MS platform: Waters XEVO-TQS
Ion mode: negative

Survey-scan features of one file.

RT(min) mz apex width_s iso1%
1.41 410.997 2.9e6 24 -
1.41 339.109 2.8e6 37 -
1.41 174.837 2.7e6 26 -
1.41 119.073 2.7e6 61 -
1.41 236.681 2.7e6 24 -
1.41 298.842 2.6e6 32 -
1.41 240.906 2.4e6 29 -
1.45 158.383 6.1e6 50 -
1.45 451.326 3.4e6 92 -
1.45 156.719 3.1e6 37 -
1.45 115.040 2.9e6 69 -
1.45 135.079 2.8e6 29 -
1.45 499.015 2.8e6 116 -
1.45 170.868 2.8e6 69 -
1.45 201.470 2.7e6 50 -
1.45 118.113 2.4e6 21 -
1.49 116.704 1.5e7 53 -
1.49 171.892 1.1e7 79 -
1.49 61.899 8.5e6 103 -
1.49 62.155 6.9e6 129 -
1.49 61.579 5.7e6 74 -
1.49 172.404 4.4e6 50 -
1.49 116.384 4.4e6 50 -
1.49 172.340 4.3e6 76 -
1.49 134.631 3.2e6 29 -
1.49 196.924 2.6e6 21 -
1.49 241.098 2.5e6 18 -
1.49 114.720 2.5e6 11 -
1.49 174.709 2.4e6 40 -
1.49 293.017 2.4e6 32 -
1.54 255.886 4.5e6 74 -
1.54 61.515 3.8e6 69 -
1.54 200.637 3.6e6 84 -
1.54 284.054 3.1e6 47 -
1.54 159.600 3.0e6 42 -
1.54 498.503 2.9e6 69 -
1.54 115.104 2.8e6 76 -
1.54 264.913 2.5e6 13 -
1.54 160.880 2.4e6 74 -
1.58 62.091 7.5e6 103 -
